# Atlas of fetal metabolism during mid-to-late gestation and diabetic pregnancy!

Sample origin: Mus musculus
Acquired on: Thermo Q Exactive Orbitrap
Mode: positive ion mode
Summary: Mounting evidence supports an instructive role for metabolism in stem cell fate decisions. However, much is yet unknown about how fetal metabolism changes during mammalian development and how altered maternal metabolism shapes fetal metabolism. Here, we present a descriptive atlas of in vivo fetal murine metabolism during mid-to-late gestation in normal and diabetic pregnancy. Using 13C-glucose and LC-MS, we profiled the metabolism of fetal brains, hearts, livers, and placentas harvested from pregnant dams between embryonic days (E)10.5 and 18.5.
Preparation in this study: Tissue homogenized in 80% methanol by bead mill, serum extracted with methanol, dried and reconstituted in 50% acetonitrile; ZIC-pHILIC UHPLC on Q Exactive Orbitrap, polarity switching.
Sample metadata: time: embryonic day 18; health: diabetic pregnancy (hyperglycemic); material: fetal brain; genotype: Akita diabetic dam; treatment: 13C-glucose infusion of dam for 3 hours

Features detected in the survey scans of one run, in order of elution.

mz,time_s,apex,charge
269.1004,207,1.4e4,-
280.1624,207,1.3e4,-
231.1239,207,1.2e4,-
228.2319,210,1.7e5,1
461.2098,210,1.6e5,1
256.1651,210,1.1e5,-
324.0910,210,9.4e4,-
165.0861,210,4.1e4,-
265.1753,210,2.8e4,-
245.1180,210,2.8e4,-
427.1544,210,2.0e4,-
434.0379,210,2.0e4,-
212.1147,210,1.9e4,-
242.1393,210,1.6e4,-
151.0865,210,1.6e4,-
251.0773,210,1.5e4,-
316.1499,210,1.5e4,-
279.1011,210,1.4e4,-
268.0971,210,1.4e4,-
191.0483,210,1.3e4,-
220.1510,213,1.6e5,-
220.1288,213,1.2e5,1
242.1125,213,1.1e5,-
220.2016,213,1.0e5,-
212.1266,213,9.3e4,-
217.0821,213,5.4e4,-
220.1616,213,5.3e4,-
342.2016,213,4.4e4,-
98.0234,213,3.2e4,-
346.0728,213,2.4e4,-
128.0707,213,2.4e4,-
311.1263,213,1.9e4,-
290.2684,213,1.8e4,-
416.0273,213,1.8e4,-
183.0764,213,1.4e4,-
133.9859,213,1.3e4,-
477.2179,213,1.2e4,-
136.0756,213,1.1e4,-
184.0966,216,1.3e5,-
220.1265,216,8.4e4,1
276.1953,216,7.8e4,-
139.0501,216,6.4e4,-
220.0928,216,2.9e4,-
323.0949,216,2.6e4,-
391.9600,216,1.9e4,-
262.1926,216,1.7e4,-
238.1799,216,1.5e4,-
83.0609,216,1.5e4,-
88.0220,216,1.4e4,-
217.1798,216,9.9e3,-
220.0829,220,1.9e5,1
220.0282,220,1.0e5,-
90.0555,220,8.6e4,-
245.0950,220,8.4e4,1
221.1155,220,7.6e4,-
182.0560,220,6.9e4,-
302.3047,220,5.7e4,1
126.0663,220,5.6e4,-
220.0704,220,3.3e4,-
175.1077,220,2.7e4,-
213.0520,220,2.6e4,-
255.1446,220,1.9e4,-
346.1602,220,1.8e4,-
124.0394,220,1.5e4,-
164.0827,220,1.5e4,-
245.1492,223,2.2e5,1
192.0864,223,1.3e5,1
182.0479,223,5.4e4,-
300.2892,223,5.0e4,1
137.0588,223,3.2e4,-
355.1718,223,3.0e4,-
139.0423,223,2.3e4,-
195.0965,223,2.2e4,-
135.0755,223,2.0e4,-
122.0602,223,1.6e4,-
240.0840,223,1.5e4,-
240.1703,223,1.4e4,-
277.0945,223,9.4e3,-
146.0811,226,1.3e5,-
218.1022,226,8.5e4,-
114.0784,226,6.1e4,-
126.0220,226,3.6e4,-
186.0759,226,3.4e4,-
271.0918,226,2.9e4,-
356.1553,226,2.2e4,-
136.0793,226,1.6e4,-
321.1650,226,1.5e4,-
236.1126,226,1.4e4,-
114.0550,229,2.5e5,-
168.0323,229,2.4e5,-
171.0762,229,1.8e5,1
333.1763,229,1.4e5,1
115.0868,229,1.1e5,-
114.0530,229,9.2e4,-
215.1390,229,8.5e4,-
114.0986,229,7.4e4,-
210.1337,229,6.8e4,-
190.0144,229,5.9e4,-
114.0622,229,5.1e4,-
185.0590,229,5.0e4,-
211.9961,229,3.5e4,-
136.0482,229,3.5e4,-
234.9821,229,1.8e4,-
325.1533,232,1.1e5,-
115.0634,232,8.1e4,-
227.1247,232,7.0e4,-
146.1174,232,4.4e4,-
141.0468,232,4.0e4,-
174.0758,232,3.9e4,-
158.0961,232,3.2e4,-
208.0638,232,2.8e4,-
279.1329,232,2.3e4,-
149.0807,232,1.8e4,-
624.2098,232,1.8e4,-
136.0869,232,1.6e4,-
212.1040,235,6.7e4,-
114.0350,235,6.3e4,-
114.0697,235,5.0e4,-
141.0225,235,3.3e4,-
401.1014,235,3.3e4,-
141.0714,235,2.6e4,-
141.0600,235,2.5e4,-
212.0736,235,2.5e4,-
318.1905,235,2.4e4,-
114.0718,235,2.0e4,-
489.1695,235,1.9e4,-
352.1971,235,1.4e4,-
166.0919,239,1.6e5,-
103.0545,239,1.4e5,1
200.0916,239,9.7e4,-
120.0657,239,8.6e4,-
114.0798,239,7.7e4,-
159.1128,239,6.9e4,-
383.1805,239,6.8e4,-
148.1332,239,3.7e4,-
339.1404,239,3.4e4,-
246.1445,239,3.1e4,-
142.0629,239,2.9e4,-
275.0744,239,2.6e4,-
252.1438,239,2.4e4,-
156.0652,239,2.0e4,-
147.1015,239,2.0e4,-
411.1741,239,1.9e4,-
158.1705,239,1.5e4,-
229.1543,242,2.3e5,1
167.0834,242,1.9e5,-
404.2173,242,1.7e5,1
212.1297,242,1.6e5,-
200.2371,242,1.4e5,1
212.1766,242,1.4e5,-
253.0927,242,1.2e5,-
212.0842,242,1.1e5,-
131.0492,242,1.1e5,-
166.0584,242,9.6e4,-
212.1054,242,9.4e4,-
294.1541,242,8.7e4,1
333.1107,242,7.3e4,-
120.0950,242,6.8e4,-
212.0865,242,6.8e4,-
166.0976,242,6.4e4,-
326.1453,242,6.0e4,-
120.1155,242,6.0e4,-
355.0925,242,5.9e4,-
283.1395,242,5.8e4,-
418.1716,242,4.9e4,-
472.1807,242,4.9e4,-
141.0851,242,4.3e4,-
410.1733,242,4.1e4,-
212.0536,242,3.6e4,-
328.1384,242,3.5e4,-
152.0566,242,3.4e4,-
437.1689,242,3.2e4,-
165.1134,242,3.1e4,-
208.1178,242,3.0e4,-
171.1377,242,2.9e4,-
423.0834,242,2.8e4,-
269.1490,242,2.7e4,-
120.0768,242,2.5e4,-
252.0895,242,2.2e4,-
357.1646,242,2.2e4,-
391.1601,242,2.1e4,-
189.0868,242,1.8e4,-
186.1237,242,1.7e4,-
274.2736,242,1.4e4,-
188.0680,245,1.7e5,1
413.1230,245,1.5e5,1
144.1016,245,1.5e5,-
149.0596,245,1.3e5,-
144.0654,245,9.2e4,-
118.0653,245,8.9e4,-
213.0939,245,8.1e4,-
190.0861,245,7.7e4,-
210.0501,245,7.0e4,-
181.0525,245,6.8e4,-
336.1912,245,6.5e4,-
170.0922,245,5.1e4,-
267.0582,245,5.1e4,-
382.1999,245,5.1e4,-
248.1694,245,5.0e4,-
167.0314,245,5.0e4,-
